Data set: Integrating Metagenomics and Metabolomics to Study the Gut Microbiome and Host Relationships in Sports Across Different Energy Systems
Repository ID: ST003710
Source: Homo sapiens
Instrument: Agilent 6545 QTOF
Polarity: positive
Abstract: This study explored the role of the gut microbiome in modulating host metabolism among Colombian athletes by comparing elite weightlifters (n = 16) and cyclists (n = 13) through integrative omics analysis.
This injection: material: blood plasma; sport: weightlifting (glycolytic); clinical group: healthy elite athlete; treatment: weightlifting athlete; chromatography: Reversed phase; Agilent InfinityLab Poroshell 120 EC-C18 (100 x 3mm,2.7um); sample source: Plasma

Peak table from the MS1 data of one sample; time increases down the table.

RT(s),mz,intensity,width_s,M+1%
708,660.239,1.2e3,4,-
709,240.269,5.0e3,5,22
709,616.463,3.1e3,6,31
709,71.930,2.9e3,19,-
709,759.631,2.3e3,11,-
709,184.111,1.7e3,6,-
710,572.438,3.2e3,6,36
710,106.087,1.4e3,6,-
711,528.412,3.6e3,6,43
711,592.338,1.8e3,4,-
711,105.070,1.7e3,20,-
712,135.044,8.0e3,11,11
712,161.096,5.1e3,4,-
712,90.948,2.8e3,14,-
712,333.147,2.3e3,5,-
713,581.309,6.3e3,5,37
713,484.385,2.6e3,6,34
713,440.358,2.3e3,8,-
713,335.280,2.1e3,7,-
714,279.094,1.2e3,12,-
715,372.348,4.3e3,5,33
716,447.347,2.0e3,11,-
716,283.264,1.3e3,9,-
717,428.374,8.1e3,4,34
717,540.367,4.7e3,5,25
717,219.175,2.7e3,5,-
717,327.338,1.3e3,4,-
718,536.228,2.8e3,5,-
718,462.299,2.7e3,4,-
718,339.345,2.4e3,6,-
718,547.159,2.0e3,7,-
719,502.291,4.8e3,5,-
719,207.175,1.9e3,6,-
719,308.296,1.4e3,6,-
719,212.238,1.4e3,7,-
720,1001.659,2.4e3,4,-
720,669.203,1.7e3,9,-
720,644.459,1.5e3,20,-
720,671.200,1.3e3,11,-
721,250.019,8.8e3,4,-
721,216.039,8.0e3,4,-
721,252.016,5.9e3,3,-
721,679.231,2.5e3,12,-
721,627.261,2.0e3,9,-
721,688.484,1.4e3,24,-
722,572.373,6.2e3,4,-
722,689.260,2.9e3,9,-
722,645.267,2.3e3,9,-
722,831.334,1.9e3,7,-
722,117.935,1.6e3,20,-
722,556.405,1.5e3,12,-
723,550.315,8.4e3,5,65
723,548.813,7.3e3,5,96
723,809.488,6.3e3,4,126
723,485.264,6.2e3,7,27
723,1081.659,5.7e3,3,64
723,810.988,5.6e3,4,-
723,1087.668,5.3e3,5,73
723,541.329,5.3e3,5,-
723,867.359,4.8e3,6,36
723,794.013,4.4e3,5,117
723,545.385,4.2e3,8,-
723,576.275,4.1e3,7,48
723,258.111,3.8e3,5,-
723,1017.688,3.7e3,4,56
723,1025.689,3.7e3,5,62
723,606.308,3.6e3,7,36
723,639.434,2.9e3,4,-
723,617.279,2.9e3,7,52
723,590.331,2.8e3,7,-
723,1027.665,2.2e3,5,-
723,240.100,2.0e3,6,-
723,593.279,1.8e3,4,-
723,600.433,1.6e3,23,-
723,1056.619,1.6e3,5,59
723,889.339,1.5e3,7,60
723,840.467,1.5e3,4,-
723,501.238,1.5e3,5,-
723,552.316,1.3e3,5,-
724,564.324,7.0e3,7,38
724,578.276,6.3e3,6,43
724,125.000,3.9e3,6,-
724,533.340,3.8e3,5,90
724,802.000,3.4e3,4,-
724,624.281,3.1e3,6,42
724,632.312,2.1e3,9,-
724,559.802,2.0e3,5,-
724,604.272,1.8e3,6,-
724,265.253,1.7e3,7,-
724,714.341,1.4e3,5,-
724,614.250,1.3e3,11,-
724,809.354,1.3e3,6,-
725,611.245,4.3e3,10,45
725,644.263,4.1e3,9,-
725,605.277,3.2e3,8,-
725,796.524,2.2e3,11,40
725,592.324,1.6e3,7,47
725,646.262,1.6e3,8,-
725,612.320,1.5e3,7,-
726,660.307,3.8e3,4,-
726,277.180,2.9e3,7,-
726,642.303,1.9e3,9,-
726,634.310,1.4e3,6,-
726,660.238,1.4e3,10,-
727,365.136,2.5e3,12,-
727,417.337,2.3e3,4,-
727,476.373,2.0e3,4,-
727,781.587,1.2e3,8,-
728,414.358,2.1e3,4,-
729,119.086,2.7e3,6,-
729,796.584,1.2e3,17,-
730,165.055,1.6e3,17,-
730,298.364,1.5e3,11,-
731,299.162,6.5e3,5,-
731,105.033,5.4e3,11,-
731,530.324,3.7e3,4,-
731,128.950,1.3e3,35,-
732,163.075,6.6e3,12,-
732,421.233,4.0e3,4,-
732,199.073,1.6e3,4,-
732,369.352,1.2e3,28,-
733,548.371,5.6e3,4,34
734,89.940,1.4e3,27,-
734,132.102,1.3e3,11,-
734,251.127,1.2e3,7,-
734,394.330,1.2e3,4,-
735,511.401,2.1e3,10,-
735,228.269,1.7e3,21,-
735,548.312,1.2e3,8,-
735,277.216,1.2e3,7,-
736,532.338,4.7e3,5,-
736,416.373,2.3e3,6,-
736,539.248,1.6e3,7,-
736,121.040,1.5e3,13,-
737,121.072,1.3e3,45,-
738,452.374,5.0e3,4,25
738,140.068,1.5e3,29,-
739,358.369,3.3e3,6,-
739,414.357,2.9e3,4,-
739,219.174,1.5e3,5,-
740,385.379,2.2e3,7,-
740,458.348,1.7e3,5,-
741,309.327,6.8e3,5,-
741,468.309,1.7e3,4,-
741,281.248,1.5e3,17,-
741,395.277,1.4e3,11,-
741,678.478,1.3e3,6,-
742,327.401,3.7e3,9,-
742,369.384,3.5e3,8,27
742,83.049,2.9e3,5,-
742,505.351,1.9e3,8,-
742,371.164,1.8e3,11,-
742,323.165,1.8e3,6,-
742,718.527,1.6e3,3,-
742,327.432,1.3e3,5,-
742,186.222,1.2e3,8,-
743,101.060,7.5e3,6,-
743,111.044,6.4e3,5,-
743,281.173,6.2e3,5,-
743,464.314,4.9e3,4,-
743,129.055,2.6e3,4,-
743,440.411,2.5e3,5,-
743,544.387,2.4e3,7,80
743,55.055,2.3e3,7,-
743,271.263,1.6e3,27,-
744,522.376,5.0e3,6,48
744,513.863,1.4e3,5,-
744,101.948,1.2e3,38,-
745,530.359,3.2e3,5,43
745,772.614,1.2e3,12,-
746,104.107,5.0e3,6,-
746,500.361,4.2e3,5,66
746,548.313,2.2e3,4,-
746,491.847,2.2e3,5,82
746,532.382,1.3e3,6,-
747,355.070,3.4e3,3,-
747,360.363,2.1e3,6,-
747,297.083,2.1e3,5,-
747,549.416,1.6e3,10,-
747,98.972,1.4e3,35,-
747,117.959,1.3e3,6,-
748,506.361,8.3e3,5,30
748,478.346,4.3e3,6,70
748,570.354,3.4e3,4,31
748,469.835,3.3e3,5,53
748,259.112,2.5e3,5,-
748,298.366,1.4e3,27,-
748,860.500,1.2e3,14,-
750,270.316,7.5e3,9,23
750,194.118,4.4e3,137,-
750,456.336,4.0e3,6,52
750,447.821,3.6e3,6,71
750,421.224,2.3e3,9,-
750,93.956,1.6e3,5,-
750,279.094,1.4e3,22,-
750,927.490,1.2e3,18,-
751,459.179,2.6e3,7,-
751,341.267,1.9e3,7,-
751,894.636,1.7e3,6,-
751,417.299,1.3e3,13,-
